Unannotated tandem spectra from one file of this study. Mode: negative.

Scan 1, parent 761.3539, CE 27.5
59.0127[308] 71.0127[175] 73.0284[98] 78.9580[294] 85.0285[121] 96.9687[212] 97.0286[309] 101.0236[97] 127.0760[101] 219.1390[105] 233.0952[289] 329.1765[131] 347.1872[215] 527.2512[999] 528.2542[147] 553.2674[100] 554.2698[148] 555.2729[357].

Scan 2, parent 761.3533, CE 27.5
78.9579[643] 96.9687[519] 119.0495[89] 163.0397[51] 233.0950[999] 234.0983[65] 365.1977[45].

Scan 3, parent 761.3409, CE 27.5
59.0126[372] 123.0808[129] 151.0394[53] 161.0240[257] 176.0475[137] 179.0347[402] 191.0711[149] 194.0583[395] 205.0868[87] 209.0819[999] 210.0851[61] 329.1764[714] 330.1798[90] 347.1871[166].

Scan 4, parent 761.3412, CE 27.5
59.0127[70] 149.0239[41] 177.0190[470] 192.0426[601] 207.0662[999] 208.0697[62] 331.1924[132].

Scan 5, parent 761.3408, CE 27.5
59.0126[129] 149.0238[48] 177.0189[515] 191.0711[41] 192.0426[628] 207.0662[999] 208.0696[57] 209.0819[70] 331.1921[199].

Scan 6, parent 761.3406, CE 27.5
59.0127[117] 149.0239[40] 177.0190[480] 192.0427[596] 207.0663[999] 208.0696[63] 209.0820[43] 331.1921[178].

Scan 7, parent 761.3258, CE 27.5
59.0127[91] 71.0127[56] 85.0285[41] 93.0336[42] 127.0757[286] 163.1125[82] 191.0556[48] 271.2076[68] 289.2183[63] 307.2286[509] 308.2321[53] 311.0933[107] 312.0967[50] 351.2184[999] 352.2218[98] 513.2715[185] 555.2832[92].

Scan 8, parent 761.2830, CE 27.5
209.1181[43] 211.0392[40] 227.0350[512] 229.0507[113] 255.0304[802] 256.0360[115] 257.0463[78] 283.0267[61] 284.0334[853] 285.0410[999] 286.0447[77] 313.1815[49] 447.0942[358] 761.2833[612].

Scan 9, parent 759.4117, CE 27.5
71.0128[78] 78.9580[66] 171.1021[47] 209.1183[999] 210.1217[69] 227.1291[215] 253.0940[92] 277.2180[609] 278.2209[70] 279.2333[42] 445.2104[81] 759.4112[284].

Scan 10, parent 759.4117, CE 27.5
78.9582[42] 209.1183[655] 227.1289[176] 235.0825[87] 253.0930[88] 277.2180[999] 278.2217[107] 759.4095[278].

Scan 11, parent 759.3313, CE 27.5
57.0334[906] 59.0127[702] 71.0127[127] 73.0284[56] 85.0285[84] 99.0442[887] 101.0234[308] 113.0236[63] 125.0237[306] 143.0342[49] 161.0450[77] 235.1189[310] 277.1297[157] 317.1609[90] 379.1616[999] 380.1653[93].

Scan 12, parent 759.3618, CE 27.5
72.9920[132] 119.0495[999] 120.0527[40] 163.0396[641] 439.1256[110] 457.1362[681] 458.1396[84] 759.3615[176].

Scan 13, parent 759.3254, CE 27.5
93.0336[146] 96.9922[41] 119.0495[73] 143.0499[67] 163.0395[51] 249.0924[175] 293.0824[54] 311.0932[999] 312.0965[90].

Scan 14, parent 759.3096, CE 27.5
59.0126[64] 71.0127[83] 75.0076[98] 85.0285[118] 99.0078[49] 113.0235[116] 121.0287[527] 191.0557[48] 249.0620[344] 371.0991[999] 372.1025[87].

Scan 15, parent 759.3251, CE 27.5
59.0127[95] 96.9591[47] 149.0239[44] 177.0189[533] 192.0426[675] 207.0662[999] 208.0695[57] 329.1765[203].

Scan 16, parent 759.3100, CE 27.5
59.0126[501] 71.0127[305] 73.0284[276] 78.9579[162] 96.9686[134] 97.0286[130] 101.0235[267] 113.0237[114] 127.0757[227] 161.0240[125] 233.0952[140] 313.1817[120] 331.1924[118] 493.2457[145] 511.2561[357] 535.2564[434] 553.2668[999] 554.2704[183].

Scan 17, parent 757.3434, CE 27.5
78.9579[560] 96.9687[90] 150.9797[82] 152.9953[999] 279.2336[458] 477.1032[78] 577.2803[84] 757.3426[682].

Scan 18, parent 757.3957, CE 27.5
61.9873[143] 71.0126[120] 78.9581[339] 80.9643[159] 88.9872[114] 152.9951[179] 167.1196[89] 199.1323[101] 207.1024[151] 225.1143[434] 277.2178[999] 278.2203[184] 301.0851[82] 440.2796[99] 461.2040[119] 721.4180[311] 757.3965[862].

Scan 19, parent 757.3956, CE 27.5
59.0128[209] 61.9871[219] 71.0128[116] 78.9581[368] 80.9637[142] 125.9790[110] 152.9951[174] 163.1119[108] 194.9873[114] 207.1028[225] 208.0150[115] 209.1183[152] 225.1137[339] 277.2177[777] 429.7846[110] 461.2042[218] 721.4191[225] 757.3947[999].

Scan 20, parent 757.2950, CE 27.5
59.0127[203] 71.0128[208] 72.9921[46] 73.0284[40] 75.0077[207] 85.0285[214] 87.0078[68] 99.0079[74] 101.0236[50] 113.0236[222] 285.0412[78] 713.3045[999] 714.3074[217].

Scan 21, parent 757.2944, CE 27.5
59.0127[480] 71.0127[275] 73.0284[49] 78.9581[51] 85.0284[93] 89.0234[192] 97.0286[148] 101.0235[194] 113.0236[114] 119.0343[69] 127.0758[83] 191.0559[101] 311.1662[59] 329.1765[97] 491.2299[65] 509.2406[999] 510.2439[136] 551.2524[69].

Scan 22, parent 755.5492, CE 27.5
69.0334[65] 99.0442[131] 275.2386[81] 301.2180[90] 319.2283[61] 401.2704[999] 402.2739[138].

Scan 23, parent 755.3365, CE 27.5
59.0127[885] 71.0127[809] 73.0283[143] 83.0128[127] 85.0285[272] 87.0078[105] 89.0234[351] 99.0079[107] 101.0235[373] 113.0236[249] 191.0559[232] 519.2810[171] 537.2931[196] 651.3239[793] 652.3285[125] 669.3353[999] 670.3400[192] 711.3462[507].

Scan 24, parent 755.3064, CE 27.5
78.9579[692] 96.9686[505] 233.0949[999] 234.0983[47].

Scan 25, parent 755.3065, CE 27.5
78.9580[571] 96.9687[475] 233.0950[999] 234.0983[54].

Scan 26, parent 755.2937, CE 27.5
59.0127[162] 71.0128[76] 97.0286[198] 105.0337[129] 125.0237[999] 133.0288[867] 135.0446[117] 161.0238[94] 173.0451[118] 177.0189[301] 179.0346[89] 209.1185[85] 309.2242[259] 335.0776[75] 381.2079[943] 382.2123[101] 489.2293[131] 551.0621[84].

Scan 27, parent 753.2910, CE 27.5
59.0126[144] 71.0127[61] 73.0284[73] 78.9580[666] 96.9687[514] 101.0235[64] 233.0950[999] 234.0984[52].

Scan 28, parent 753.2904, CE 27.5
78.9579[735] 96.9686[561] 233.0949[999] 234.0983[70].

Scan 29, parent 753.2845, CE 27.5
59.0127[149] 71.0127[188] 72.9920[63] 75.0076[146] 85.0284[201] 87.0077[79] 89.0234[44] 95.0128[43] 99.0078[99] 113.0236[203] 191.0561[38] 191.1439[92] 209.1546[322] 249.0617[71] 253.1446[44] 267.0729[121] 577.2510[49] 753.2839[999].

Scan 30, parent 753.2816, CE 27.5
96.9591[999].

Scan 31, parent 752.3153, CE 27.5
61.9871[993] 125.0237[50] 151.0759[226] 195.0660[999] 196.0694[55] 331.1921[219] 357.1196[192] 689.3193[88].

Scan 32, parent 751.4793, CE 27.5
69.0334[68] 319.2284[999] 320.2318[113].

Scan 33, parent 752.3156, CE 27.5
61.9872[999] 125.0239[40] 151.0760[208] 195.0661[903] 196.0694[50] 331.1924[120] 357.1197[134] 689.3190[107].

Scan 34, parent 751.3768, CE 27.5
75.0077[999] 397.1362[55].

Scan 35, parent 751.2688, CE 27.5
59.0127[146] 71.0128[259] 75.0077[150] 85.0285[254] 87.0077[110] 89.0235[59] 99.0079[93] 113.0236[317] 133.0288[121] 135.0447[63] 177.0190[83] 189.1281[180] 191.0558[97] 207.1388[70] 233.0949[67] 267.0727[286] 369.0993[78] 751.2689[999].

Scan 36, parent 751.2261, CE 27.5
59.0126[42] 133.0288[356] 135.0445[528] 161.0239[999] 162.0273[51] 179.0346[306] 589.1938[474] 590.1979[81] 751.2252[327].

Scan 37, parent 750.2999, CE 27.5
61.9872[938] 125.0238[66] 151.0760[248] 195.0661[999] 196.0698[57] 293.2127[97] 329.1766[136] 357.1204[126] 687.3058[83].

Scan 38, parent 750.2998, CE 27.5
61.9872[999] 125.0238[59] 151.0759[225] 195.0661[904] 196.0695[49] 687.3036[230] 688.3075[49].

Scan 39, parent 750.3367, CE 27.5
59.0126[41] 61.9872[999].

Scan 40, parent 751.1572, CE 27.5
78.9579[178] 85.0284[123] 87.0077[106] 93.0336[390] 96.9687[123] 102.9850[95] 133.0287[153] 135.0445[174] 150.0318[101] 160.0160[140] 165.0553[91] 173.0452[330] 191.0559[999] 215.0560[90] 233.0950[231] 351.0728[346] 543.1517[256] 707.1669[113].

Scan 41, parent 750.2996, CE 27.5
61.9872[985] 125.0236[58] 151.0758[240] 195.0660[999] 196.0694[56] 329.1762[112] 687.3032[203] 688.3078[42].

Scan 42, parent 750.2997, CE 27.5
61.9872[999] 125.0235[49] 151.0759[216] 195.0661[893] 196.0697[54] 687.3037[216] 688.3056[52].

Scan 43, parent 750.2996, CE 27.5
61.9872[780] 125.0237[60] 151.0759[241] 195.0661[999] 196.0694[51] 329.1764[366] 357.1201[74] 687.3035[114].

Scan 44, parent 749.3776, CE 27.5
59.0127[999] 71.0127[83] 85.0285[46] 101.0235[65] 113.0236[41] 161.0450[60] 315.1820[143] 347.1871[72] 357.1927[148].

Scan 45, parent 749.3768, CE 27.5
59.0126[999] 71.0127[83] 85.0284[42] 101.0235[72] 113.0235[40] 161.0449[48] 315.1817[122] 347.1869[78] 357.1924[135].

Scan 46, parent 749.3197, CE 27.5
61.9872[46] 85.0284[64] 135.0445[528] 161.0238[52] 173.0452[53] 179.0346[486] 191.0558[999] 353.0883[900] 354.0920[66].

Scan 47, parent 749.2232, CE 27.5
78.9579[90] 96.9687[73] 135.0445[392] 161.0238[45] 179.0346[450] 191.0558[847] 233.0950[145] 353.0885[999] 354.0921[78] 515.1193[79].

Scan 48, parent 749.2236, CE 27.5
85.0284[46] 93.0336[45] 135.0445[520] 161.0239[63] 173.0451[151] 179.0346[555] 191.0558[999] 353.0884[934] 354.0918[77] 515.1206[142].

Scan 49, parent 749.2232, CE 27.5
78.9580[78] 93.0336[186] 96.9688[57] 111.0445[44] 135.0445[652] 137.0239[50] 155.0346[52] 161.0241[60] 173.0451[999] 174.0487[40] 179.0346[773] 191.0559[580] 195.0663[65] 233.0951[58] 353.0884[729] 354.0919[66] 515.1197[415] 516.1213[50].

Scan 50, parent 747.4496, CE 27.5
111.0443[71] 203.1440[62] 233.1548[50] 271.2074[44] 315.1971[999] 316.2005[101].

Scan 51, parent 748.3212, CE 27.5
59.0126[42] 61.9872[999].

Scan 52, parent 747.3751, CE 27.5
78.9579[566] 96.9686[477] 233.0950[999] 234.0983[59].

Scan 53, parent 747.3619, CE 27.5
59.0126[984] 181.0503[191] 189.1283[157] 196.0739[170] 205.0868[106] 211.0975[248] 313.1816[999] 314.1849[107].

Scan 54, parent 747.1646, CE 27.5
59.0126[61] 97.0285[140] 125.0237[999] 329.0880[59].

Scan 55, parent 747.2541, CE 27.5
59.0127[999] 473.1845[49] 512.1342[90] 526.1509[115] 527.1552[43] 614.2033[682] 615.2062[216] 646.1937[110] 687.2339[43] 747.2541[587].

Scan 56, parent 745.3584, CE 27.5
78.9579[599] 96.9686[499] 233.0949[999] 234.0983[53].

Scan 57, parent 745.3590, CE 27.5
78.9579[547] 96.9686[467] 233.0949[999] 234.0982[58].

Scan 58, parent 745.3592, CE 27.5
78.9579[608] 96.9686[485] 233.0950[999] 234.0984[50].

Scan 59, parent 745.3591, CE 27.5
78.9579[611] 96.9686[487] 233.0950[999] 234.0984[54].

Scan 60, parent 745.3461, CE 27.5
59.0126[999] 161.0238[200] 176.0474[129] 179.0346[315] 189.1282[105] 191.0710[86] 194.0582[357] 205.0868[89] 209.0818[914] 210.0851[54] 313.1816[769] 314.1850[96].

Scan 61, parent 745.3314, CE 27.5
57.0334[40] 59.0127[327] 71.0127[202] 72.9921[45] 73.0284[42] 75.0077[237] 85.0285[271] 87.0078[76] 99.0078[77] 101.0235[55] 113.0236[256] 145.0291[45] 701.3406[999] 702.3438[204].

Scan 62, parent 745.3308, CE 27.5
59.0126[105] 71.0127[50] 78.9579[47] 96.9592[52] 101.0235[50] 134.0366[676] 145.0289[147] 149.0602[215] 151.0606[70] 160.0160[163] 175.0396[236] 178.0268[69] 193.0504[945] 194.0538[53] 261.0619[54] 327.1092[999] 328.1126[96] 407.0987[66].

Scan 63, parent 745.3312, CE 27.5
59.0126[352] 71.0127[164] 73.0283[78] 78.9579[184] 85.0284[59] 89.0233[86] 96.9686[142] 101.0234[105] 113.0236[87] 233.0948[267] 497.2765[64] 539.2870[999] 540.2906[181].

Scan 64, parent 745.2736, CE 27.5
59.0127[999] 71.0127[756] 89.0234[915] 101.0235[417] 113.0236[304] 119.0343[412] 136.0159[160] 150.0317[194] 151.0396[148] 162.0318[349] 165.0553[245] 166.0268[136] 177.0554[245] 179.0559[252] 181.0504[174] 195.0661[285] 233.0954[109] 387.1462[159].

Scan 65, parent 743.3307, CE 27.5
59.0127[190] 149.0239[45] 177.0190[497] 192.0426[616] 207.0662[999] 208.0696[50] 313.1817[175].

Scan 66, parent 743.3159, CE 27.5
59.0126[91] 60.9919[40] 71.0127[65] 85.0285[43] 88.9870[314] 101.0235[40] 113.0236[84] 289.2181[519] 290.2216[52] 315.1970[96] 333.2079[999] 334.2114[112] 375.2186[67] 495.2614[139] 537.2716[284] 538.2734[51].

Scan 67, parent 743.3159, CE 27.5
59.0126[91] 60.9919[40] 71.0127[65] 85.0285[43] 88.9870[314] 101.0235[40] 113.0236[84] 289.2181[519] 290.2216[52] 315.1970[96] 333.2079[999] 334.2114[112] 375.2186[67] 495.2614[139] 537.2716[284] 538.2734[51].

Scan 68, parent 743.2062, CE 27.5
59.0127[67] 71.0128[89] 75.0077[84] 85.0284[84] 87.0077[40] 99.0078[56] 113.0235[125] 121.0287[439] 191.0558[60] 249.0618[287] 371.0990[999] 372.1030[76].

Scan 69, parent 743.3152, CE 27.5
59.0126[178] 71.0127[63] 89.0234[40] 97.0649[46] 101.0235[49] 127.0758[145] 165.1280[44] 183.1388[80] 189.1282[56] 271.2074[82] 289.2180[406] 290.2216[44] 333.2079[999] 334.2110[88] 495.2614[137] 537.2718[123].

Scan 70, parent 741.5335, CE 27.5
78.9579[65] 85.0284[328] 301.2178[206] 387.2548[999] 388.2584[126].

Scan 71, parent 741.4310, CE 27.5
59.0127[288] 71.0127[234] 78.9579[372] 85.0284[57] 87.0078[61] 89.0234[210] 101.0235[192] 113.0235[90] 125.0236[78] 152.9953[181] 161.0449[55] 235.0824[111] 283.2650[666] 284.2678[71] 397.1361[999] 398.1396[92] 415.1470[288] 741.4374[217].

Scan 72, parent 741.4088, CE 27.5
149.0602[57] 150.0680[483] 163.0760[140] 164.0837[58] 179.1073[113] 313.2395[68] 432.3247[92] 447.3485[116] 474.3354[45] 492.3457[43] 493.3546[265] 494.3572[48] 697.4182[999] 698.4215[206].

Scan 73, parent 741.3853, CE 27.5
78.9580[679] 96.9687[526] 233.0950[999] 234.0984[57].

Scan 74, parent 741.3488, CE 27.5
59.0126[98] 61.9873[97] 71.0127[87] 85.0285[68] 89.0235[50] 96.9593[75] 113.0237[68] 135.0447[51] 161.0238[66] 173.0456[47] 191.0562[130] 209.1183[999] 210.1227[44] 227.1293[247] 277.2184[59] 331.1921[60] 445.2083[134] 741.3494[387].

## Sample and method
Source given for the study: Solidago canadensis
Acquired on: Q Exactive
Study: Reference metabolome of Solidago canadensis, several tissues, redundant spectra removed
